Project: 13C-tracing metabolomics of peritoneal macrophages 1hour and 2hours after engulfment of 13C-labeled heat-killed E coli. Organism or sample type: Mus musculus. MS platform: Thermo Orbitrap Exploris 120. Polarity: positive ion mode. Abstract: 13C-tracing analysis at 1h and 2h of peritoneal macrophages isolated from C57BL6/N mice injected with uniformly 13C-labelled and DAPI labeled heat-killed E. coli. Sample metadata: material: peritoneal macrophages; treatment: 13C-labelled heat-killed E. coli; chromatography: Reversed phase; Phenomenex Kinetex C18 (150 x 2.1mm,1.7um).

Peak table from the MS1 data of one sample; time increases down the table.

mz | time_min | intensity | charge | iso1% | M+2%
429.240 | 3.71 | 1.9e5 | - | - | -
480.841 | 3.71 | 1.8e5 | - | - | -
286.907 | 3.71 | 1.7e5 | - | - | -
511.303 | 3.71 | 1.6e5 | 1 | 29 | -
614.819 | 3.71 | 1.6e5 | - | - | -
555.267 | 3.71 | 1.6e5 | - | - | -
103.956 | 3.71 | 1.6e5 | - | - | -
548.828 | 3.71 | 1.5e5 | - | - | -
344.866 | 3.71 | 1.4e5 | - | - | -
760.823 | 3.71 | 1.4e5 | - | - | -
558.857 | 3.71 | 1.3e5 | - | - | -
339.289 | 3.71 | 1.2e5 | - | - | -
682.806 | 3.71 | 1.2e5 | - | - | -
616.816 | 3.71 | 1.2e5 | - | - | -
208.891 | 3.71 | 1.1e5 | - | - | -
190.159 | 3.71 | 1.1e5 | - | - | -
402.825 | 3.71 | 1.0e5 | - | - | -
770.851 | 3.71 | 9.9e4 | - | - | -
690.507 | 3.71 | 9.5e4 | 1 | 58 | -
533.718 | 3.71 | 9.2e4 | - | - | -
818.604 | 3.71 | 9.1e4 | - | - | -
446.888 | 3.71 | 9.0e4 | - | - | -
833.651 | 3.71 | 9.0e4 | 1 | 72 | -
468.815 | 3.71 | 9.0e4 | - | - | -
470.812 | 3.71 | 9.0e4 | - | - | -
750.794 | 3.71 | 8.8e4 | - | - | -
167.118 | 3.71 | 8.6e4 | - | - | -
378.900 | 3.71 | 8.5e4 | - | - | -
276.878 | 3.71 | 8.5e4 | - | - | -
606.787 | 3.71 | 7.7e4 | - | - | -
742.573 | 3.71 | 7.7e4 | - | - | -
176.143 | 3.71 | 8.6e5 | 1 | 11 | -
126.103 | 3.71 | 6.6e5 | - | - | -
128.118 | 3.71 | 6.5e5 | - | - | -
163.098 | 3.71 | 3.4e5 | - | - | -
354.895 | 3.71 | 2.8e5 | - | - | -
164.143 | 3.71 | 2.7e5 | - | - | -
782.570 | 3.71 | 2.5e5 | - | - | -
242.925 | 3.71 | 2.3e5 | - | - | -
223.181 | 3.71 | 1.8e5 | - | - | -
750.544 | 3.71 | 1.8e5 | 1 | 43 | -
734.570 | 3.71 | 1.7e5 | - | - | -
202.159 | 3.71 | 1.6e5 | - | - | -
107.061 | 3.71 | 1.4e5 | - | - | -
178.159 | 3.71 | 1.3e5 | - | - | -
232.897 | 3.71 | 1.0e5 | - | - | -
790.538 | 3.71 | 1.0e5 | - | - | -
400.828 | 3.71 | 8.7e4 | - | - | -
108.081 | 3.71 | 8.7e4 | - | - | -
367.992 | 3.71 | 8.7e4 | - | - | -
86.097 | 3.71 | 7.7e4 | - | - | -
112.018 | 3.72 | 1.3e6 | - | - | -
110.020 | 3.72 | 7.9e5 | - | - | -
118.086 | 3.72 | 7.6e5 | - | - | -
806.570 | 3.72 | 6.0e5 | 1 | 50 | -
813.685 | 3.72 | 5.8e5 | 1 | 51 | 22
140.068 | 3.72 | 5.5e5 | - | - | -
413.885 | 3.72 | 4.8e5 | - | - | -
345.898 | 3.72 | 4.6e5 | - | - | -
153.114 | 3.72 | 4.5e5 | - | - | -
249.915 | 3.72 | 4.1e5 | - | - | -
222.954 | 3.72 | 3.3e5 | - | - | -
277.910 | 3.72 | 3.3e5 | - | - | -
317.903 | 3.72 | 3.2e5 | - | - | -
481.873 | 3.72 | 2.9e5 | - | - | -
335.869 | 3.72 | 2.3e5 | - | - | -
835.667 | 3.72 | 2.1e5 | 1 | 51 | -
148.112 | 3.72 | 2.0e5 | - | - | -
549.860 | 3.72 | 1.9e5 | - | - | -
747.610 | 3.72 | 1.7e5 | - | - | -
788.617 | 3.72 | 1.7e5 | - | - | -
471.844 | 3.72 | 1.4e5 | - | - | -
403.856 | 3.72 | 1.2e5 | - | - | -
762.602 | 3.72 | 1.1e5 | - | - | -
768.555 | 3.72 | 8.6e4 | 1 | 51 | -
787.669 | 3.72 | 8.6e4 | - | - | -
158.096 | 3.72 | 8.2e4 | - | - | -
244.181 | 3.72 | 1.3e6 | - | - | -
216.150 | 3.72 | 1.0e6 | - | - | -
242.165 | 3.72 | 7.2e5 | - | - | -
221.201 | 3.72 | 7.0e5 | - | - | -
270.197 | 3.72 | 5.3e5 | - | - | -
224.988 | 3.72 | 5.1e5 | - | - | -
306.895 | 3.72 | 5.0e5 | - | - | -
238.907 | 3.72 | 3.6e5 | - | - | -
247.217 | 3.72 | 2.1e5 | - | - | -
233.201 | 3.72 | 2.1e5 | - | - | -
207.186 | 3.72 | 2.0e5 | - | - | -
162.128 | 3.72 | 1.6e5 | - | - | -
504.343 | 3.72 | 1.2e5 | - | - | -
832.586 | 3.72 | 9.7e4 | 1 | 54 | -
230.248 | 3.72 | 8.3e4 | - | - | -
466.329 | 3.72 | 7.7e4 | - | - | -
300.278 | 3.73 | 9.9e5 | 2 | 39 | -
304.894 | 3.73 | 5.8e5 | - | - | -
315.929 | 3.73 | 2.1e5 | - | - | -
397.325 | 3.73 | 1.5e5 | - | - | -
156.991 | 3.73 | 1.5e6 | - | - | -
200.972 | 3.73 | 9.3e5 | - | - | -
161.969 | 3.73 | 5.9e5 | - | - | -
357.877 | 3.73 | 3.8e5 | - | - | -
209.946 | 3.73 | 2.8e5 | - | - | -
221.994 | 3.73 | 2.7e5 | - | - | -
314.850 | 3.73 | 2.4e5 | - | - | -
355.876 | 3.73 | 2.3e5 | - | - | -
73.532 | 3.74 | 1.1e6 | - | - | -
100.014 | 3.74 | 1.0e6 | - | - | -
92.504 | 3.74 | 8.5e5 | - | - | -
133.033 | 3.74 | 7.1e5 | - | - | -
94.546 | 3.74 | 6.1e5 | - | - | -
354.932 | 3.74 | 4.8e5 | - | - | -
400.766 | 3.74 | 4.0e5 | - | - | -
255.939 | 3.74 | 3.9e5 | - | - | -
320.887 | 3.74 | 2.8e5 | - | - | -
119.029 | 3.74 | 2.3e5 | - | - | -
128.019 | 3.74 | 2.2e5 | - | - | -
190.489 | 3.74 | 1.7e5 | - | - | -
291.885 | 3.74 | 9.9e5 | - | - | -
181.014 | 3.74 | 9.1e5 | - | - | -
143.981 | 3.74 | 8.2e5 | - | - | -
112.517 | 3.74 | 8.0e5 | - | - | -
95.044 | 3.74 | 7.6e5 | - | - | -
119.528 | 3.74 | 7.3e5 | - | - | -
482.361 | 3.74 | 6.3e5 | 1 | 32 | -
332.917 | 3.74 | 6.1e5 | - | - | -
334.912 | 3.74 | 5.6e5 | - | - | -
224.989 | 3.74 | 4.9e5 | - | - | -
123.040 | 3.74 | 3.9e5 | - | - | -
174.957 | 3.74 | 3.9e5 | - | - | -
293.886 | 3.74 | 3.8e5 | - | - | -
296.966 | 3.74 | 3.3e5 | - | - | -
83.536 | 3.74 | 3.3e5 | - | - | -
411.820 | 3.74 | 2.6e5 | - | - | -
309.900 | 3.74 | 2.6e5 | - | - | -
74.531 | 3.74 | 2.3e5 | - | - | -
409.826 | 3.74 | 2.3e5 | - | - | -
169.046 | 3.74 | 2.2e5 | - | - | -
130.035 | 3.74 | 2.1e5 | - | - | -
436.303 | 3.74 | 1.9e5 | - | - | -
89.008 | 3.74 | 1.6e6 | - | - | -
119.014 | 3.74 | 1.4e6 | - | - | -
151.035 | 3.74 | 1.4e6 | 1 | 12 | 14
188.979 | 3.74 | 1.4e6 | - | - | -
98.014 | 3.74 | 1.2e6 | - | - | -
161.970 | 3.74 | 1.2e6 | - | - | -
332.911 | 3.74 | 1.2e6 | - | - | -
142.991 | 3.74 | 1.1e6 | - | - | -
133.530 | 3.74 | 1.0e6 | - | - | -
91.009 | 3.74 | 9.7e5 | - | - | -
101.509 | 3.74 | 9.5e5 | - | - | -
228.008 | 3.74 | 8.4e5 | - | - | -
145.954 | 3.74 | 8.1e5 | - | - | -
307.900 | 3.74 | 8.1e5 | - | - | -
185.997 | 3.74 | 7.3e5 | - | - | -
154.486 | 3.74 | 7.1e5 | - | - | -
185.983 | 3.74 | 6.8e5 | - | - | -
407.825 | 3.74 | 6.7e5 | - | - | -
430.748 | 3.74 | 6.5e5 | - | - | -
431.250 | 3.74 | 6.5e5 | - | - | -
78.999 | 3.74 | 6.2e5 | - | - | -
187.981 | 3.74 | 5.9e5 | - | - | -
433.298 | 3.74 | 5.4e5 | 2 | 80 | -
143.997 | 3.74 | 5.3e5 | - | - | -
246.862 | 3.74 | 5.2e5 | - | - | -
329.919 | 3.74 | 5.1e5 | - | - | -
121.023 | 3.74 | 4.9e5 | - | - | -
190.978 | 3.74 | 4.8e5 | - | - | -
177.981 | 3.74 | 4.5e5 | - | - | -
114.558 | 3.74 | 4.4e5 | - | - | -
92.006 | 3.74 | 4.3e5 | - | - | -
291.890 | 3.74 | 4.0e5 | - | - | -
101.010 | 3.74 | 3.3e5 | - | - | -
98.961 | 3.74 | 3.3e5 | - | - | -
327.919 | 3.74 | 3.2e5 | - | - | -
134.530 | 3.74 | 3.2e5 | - | - | -
102.509 | 3.74 | 2.9e5 | - | - | -
160.984 | 3.74 | 2.6e5 | - | - | -
145.981 | 3.74 | 2.6e5 | - | - | -
433.819 | 3.74 | 2.5e5 | - | - | -
485.269 | 3.74 | 2.4e5 | - | - | -
92.005 | 3.74 | 2.2e5 | - | - | -
133.974 | 3.74 | 2.2e5 | - | - | -
102.553 | 3.74 | 2.2e5 | - | - | -
160.970 | 3.74 | 2.1e5 | - | - | -
144.989 | 3.74 | 1.9e5 | - | - | -
230.005 | 3.74 | 1.6e5 | - | - | -
434.306 | 3.75 | 1.4e6 | 2 | 59 | -
271.917 | 3.75 | 1.3e6 | - | - | -
167.986 | 3.75 | 1.2e6 | - | - | -
117.960 | 3.75 | 1.0e6 | - | - | -
133.033 | 3.75 | 9.4e5 | - | - | -
113.519 | 3.75 | 8.1e5 | - | - | -
211.011 | 3.75 | 6.0e5 | - | - | -
142.959 | 3.75 | 6.0e5 | - | - | -
140.962 | 3.75 | 6.0e5 | - | - | -
153.993 | 3.75 | 5.1e5 | - | - | -
163.491 | 3.75 | 4.7e5 | - | - | -
94.546 | 3.75 | 4.6e5 | - | - | -
69.994 | 3.75 | 4.4e5 | - | - | -
157.974 | 3.75 | 4.4e5 | - | - | -
120.526 | 3.75 | 4.0e5 | - | - | -
101.011 | 3.75 | 3.9e5 | - | - | -
420.764 | 3.75 | 3.8e5 | 2 | 71 | -
91.006 | 3.75 | 3.4e5 | - | - | -
282.652 | 3.75 | 3.3e5 | - | - | -
290.157 | 3.75 | 3.2e5 | - | - | -
182.022 | 3.75 | 3.2e5 | - | - | -
179.985 | 3.75 | 3.1e5 | - | - | -
309.895 | 3.75 | 3.0e5 | - | - | -
261.465 | 3.75 | 3.0e5 | - | - | -
423.741 | 3.75 | 3.0e5 | - | - | -
152.047 | 3.75 | 2.6e5 | - | - | -
407.346 | 3.75 | 2.6e5 | - | - | -
389.727 | 3.75 | 2.6e5 | - | - | -
142.984 | 3.75 | 2.5e5 | - | - | -
70.991 | 3.75 | 2.4e5 | - | - | -
208.015 | 3.75 | 2.2e5 | - | - | -
174.021 | 3.75 | 2.1e5 | - | - | -
133.031 | 3.75 | 2.0e5 | - | - | -
507.750 | 3.75 | 2.0e5 | - | - | -
418.748 | 3.75 | 1.8e5 | - | - | -
102.533 | 3.75 | 1.7e5 | - | - | -
199.001 | 3.75 | 1.7e5 | - | - | -
119.957 | 3.75 | 1.6e5 | - | - | -
210.013 | 3.75 | 1.4e5 | - | - | -
158.986 | 3.75 | 1.3e6 | - | - | -
102.536 | 3.75 | 1.2e6 | - | - | -
131.035 | 3.75 | 9.8e5 | - | - | -
120.026 | 3.75 | 9.7e5 | - | - | -
289.157 | 3.75 | 8.5e5 | 2 | 36 | -
311.162 | 3.75 | 6.9e5 | - | - | -
100.011 | 3.75 | 6.3e5 | - | - | -
132.032 | 3.75 | 6.1e5 | - | - | -
108.518 | 3.75 | 5.7e5 | - | - | -
286.892 | 3.75 | 5.7e5 | - | - | -
312.943 | 3.75 | 5.5e5 | - | - | -
203.022 | 3.75 | 5.3e5 | - | - | -
455.827 | 3.75 | 4.8e5 | - | - | -
105.520 | 3.75 | 4.5e5 | - | - | -
91.028 | 3.75 | 4.3e5 | - | - | -
366.798 | 3.75 | 4.0e5 | - | - | -
303.904 | 3.75 | 3.9e5 | - | - | -
174.999 | 3.75 | 3.7e5 | - | - | -
282.153 | 3.75 | 3.6e5 | - | - | -
271.895 | 3.75 | 3.5e5 | - | - | -
313.929 | 3.75 | 3.4e5 | - | - | -
114.518 | 3.75 | 2.9e5 | - | - | -
157.006 | 3.75 | 2.6e5 | - | - | -
83.038 | 3.75 | 2.6e5 | - | - | -
425.774 | 3.75 | 2.6e5 | - | - | -
264.873 | 3.75 | 2.4e5 | - | - | -
157.989 | 3.75 | 2.2e5 | - | - | -
129.959 | 3.75 | 2.2e5 | - | - | -
82.022 | 3.75 | 2.2e5 | - | - | -
496.340 | 3.75 | 1.9e5 | - | - | -
79.018 | 3.75 | 1.7e5 | - | - | -
289.927 | 3.75 | 1.5e5 | - | - | -
109.524 | 3.76 | 1.3e6 | - | - | -
178.991 | 3.76 | 1.2e6 | - | - | -
285.894 | 3.76 | 1.1e6 | - | - | -
196.017 | 3.76 | 1.1e6 | - | - | -
200.996 | 3.76 | 1.0e6 | - | - | -
326.920 | 3.76 | 9.6e5 | - | - | -
108.023 | 3.76 | 8.7e5 | - | - | -
175.492 | 3.76 | 7.8e5 | - | - | -
200.000 | 3.76 | 6.5e5 | - | - | -
125.964 | 3.76 | 5.8e5 | - | - | -
154.475 | 3.76 | 5.6e5 | - | - | -
101.012 | 3.76 | 5.2e5 | - | - | -
104.031 | 3.76 | 3.8e5 | - | - | -
417.847 | 3.76 | 3.5e5 | - | - | -
150.996 | 3.76 | 2.8e5 | - | - | -
326.937 | 3.76 | 2.8e5 | - | - | -
290.913 | 3.76 | 2.6e5 | - | - | -
276.897 | 3.76 | 1.8e5 | - | - | -
402.735 | 3.76 | 1.7e5 | - | - | -
146.961 | 3.76 | 1.6e5 | - | - | -
429.277 | 3.76 | 1.5e5 | - | - | -
186.989 | 3.76 | 1.4e5 | - | - | -
155.991 | 3.76 | 1.3e6 | - | - | -
119.536 | 3.76 | 1.1e6 | - | - | -
131.022 | 3.76 | 5.7e5 | - | - | -
97.969 | 3.76 | 5.1e5 | - | - | -
70.013 | 3.76 | 4.4e5 | - | - | -
122.964 | 3.76 | 4.4e5 | - | - | -
119.514 | 3.76 | 3.9e5 | - | - | -
98.015 | 3.76 | 3.7e5 | - | - | -
234.459 | 3.76 | 3.1e5 | - | - | -
197.001 | 3.76 | 2.7e5 | - | - | -
189.489 | 3.76 | 2.7e5 | - | - | -
181.993 | 3.76 | 2.5e5 | - | - | -
433.308 | 3.76 | 2.3e5 | - | - | -
131.032 | 3.76 | 2.2e5 | - | - | -
509.380 | 3.76 | 2.1e5 | - | - | -
93.503 | 3.76 | 1.9e5 | - | - | -
153.998 | 3.76 | 1.9e5 | - | - | -
302.921 | 3.76 | 1.6e5 | - | - | -
74.032 | 3.76 | 1.6e5 | - | - | -
165.983 | 3.77 | 1.4e6 | - | - | -
224.012 | 3.77 | 1.4e6 | - | - | -
206.020 | 3.77 | 7.5e5 | - | - | -
129.536 | 3.77 | 7.2e5 | - | - | -
119.029 | 3.77 | 5.9e5 | - | - | -
123.049 | 3.77 | 4.6e5 | - | - | -
213.946 | 3.77 | 4.3e5 | - | - | -
341.924 | 3.77 | 3.7e5 | - | - | -
191.001 | 3.77 | 3.4e5 | - | - | -
164.994 | 3.77 | 3.3e5 | - | - | -
288.889 | 3.77 | 3.1e5 | - | - | -
484.268 | 3.77 | 3.0e5 | - | - | -
398.341 | 3.77 | 2.8e5 | - | - | -
133.975 | 3.77 | 2.8e5 | - | - | -
72.937 | 3.77 | 2.4e5 | - | - | -
69.495 | 3.77 | 2.3e5 | - | - | -
318.908 | 3.77 | 1.9e5 | - | - | -
100.932 | 3.77 | 1.8e5 | - | - | -
108.524 | 3.77 | 1.6e5 | - | - | -
525.375 | 3.77 | 1.4e6 | 1 | 16 | -
281.651 | 3.77 | 1.1e6 | - | - | -
90.005 | 3.77 | 8.3e5 | - | - | -
360.125 | 3.77 | 8.0e5 | 2 | 35 | -
149.988 | 3.77 | 5.6e5 | - | - | -
359.819 | 3.77 | 5.2e5 | - | - | -
361.125 | 3.77 | 4.5e5 | - | - | -
196.994 | 3.77 | 4.2e5 | - | - | -
142.967 | 3.77 | 3.6e5 | - | - | -
339.611 | 3.77 | 3.0e5 | - | - | -
131.034 | 3.77 | 2.6e5 | - | - | -
206.018 | 3.77 | 2.6e5 | - | - | -
338.115 | 3.77 | 2.3e5 | - | - | -
249.957 | 3.77 | 2.3e5 | - | - | -
300.920 | 3.77 | 2.0e5 | - | - | -
464.723 | 3.77 | 1.8e5 | - | - | -
302.176 | 3.77 | 1.8e5 | - | - | -
214.946 | 3.77 | 1.7e5 | - | - | -
302.165 | 3.77 | 1.5e5 | - | - | -
330.675 | 3.78 | 1.5e6 | 2 | 36 | -
508.376 | 3.78 | 6.8e5 | - | - | -
155.987 | 3.78 | 5.4e5 | - | - | -
289.649 | 3.78 | 4.3e5 | - | - | -
139.041 | 3.78 | 4.0e5 | - | - | -
111.985 | 3.78 | 4.0e5 | - | - | -
137.987 | 3.78 | 3.4e5 | - | - | -
96.515 | 3.78 | 3.0e5 | - | - | -
161.494 | 3.78 | 2.9e5 | - | - | -
119.515 | 3.78 | 2.5e5 | - | - | -
127.972 | 3.78 | 2.2e5 | - | - | -
120.013 | 3.78 | 1.9e5 | - | - | -
126.972 | 3.78 | 1.5e6 | - | - | -
140.951 | 3.78 | 1.2e6 | - | - | -
137.038 | 3.78 | 6.5e5 | - | - | -
107.518 | 3.78 | 3.8e5 | - | - | -
131.023 | 3.78 | 3.5e5 | - | - | -
117.025 | 3.78 | 3.4e5 | - | - | -
117.025 | 3.78 | 3.0e5 | - | - | -
168.999 | 3.78 | 2.8e5 | - | - | -
96.961 | 3.78 | 2.6e5 | - | - | -
166.954 | 3.78 | 2.5e5 | - | - | -
133.975 | 3.78 | 2.2e5 | - | - | -
141.952 | 3.78 | 2.2e5 | - | - | -
153.011 | 3.78 | 2.0e5 | - | - | -
166.004 | 3.78 | 1.9e5 | - | - | -
84.081 | 3.79 | 8.9e5 | - | - | -
125.530 | 3.79 | 6.5e5 | - | - | -
331.676 | 3.79 | 3.8e5 | - | - | -
98.016 | 3.79 | 3.4e5 | - | - | -
309.164 | 3.79 | 3.3e5 | - | - | -
624.296 | 3.79 | 2.4e5 | - | - | -
94.547 | 3.79 | 2.3e5 | - | - | -
99.011 | 3.79 | 1.0e6 | - | - | -
131.930 | 3.79 | 4.1e5 | - | - | -
197.037 | 3.79 | 4.6e5 | - | - | -
168.484 | 3.79 | 4.1e5 | - | - | -
161.995 | 3.79 | 3.3e5 | - | - | -
129.524 | 3.79 | 2.5e5 | - | - | -
69.495 | 3.79 | 2.1e5 | - | - | -
174.953 | 3.80 | 1.0e6 | - | - | -
346.009 | 3.80 | 9.7e5 | - | - | -
114.964 | 3.80 | 7.1e5 | - | - | -
89.011 | 3.80 | 4.7e5 | - | - | -
105.016 | 3.80 | 4.5e5 | - | - | -
486.961 | 3.80 | 3.8e5 | - | - | -
129.979 | 3.80 | 3.2e5 | - | - | -
156.994 | 3.80 | 1.8e5 | - | - | -
318.887 | 3.80 | 9.2e5 | - | - | -
481.982 | 3.80 | 5.8e5 | - | - | -
213.983 | 3.80 | 4.5e5 | - | - | -
109.524 | 3.81 | 1.0e6 | - | - | -
131.035 | 3.81 | 7.2e5 | - | - | -
112.528 | 3.81 | 5.3e5 | - | - | -
199.975 | 3.81 | 2.7e5 | - | - | -
111.969 | 3.82 | 1.6e6 | - | - | -
172.006 | 3.82 | 6.9e5 | - | - | -
396.903 | 3.82 | 4.2e5 | - | - | -
117.530 | 3.82 | 4.0e5 | - | - | -
170.961 | 3.82 | 3.2e5 | - | - | -
148.977 | 3.82 | 2.2e5 | - | - | -
242.035 | 3.82 | 2.0e5 | - | - | -
114.967 | 3.83 | 6.6e5 | - | - | -
868.461 | 3.83 | 2.7e5 | - | - | -
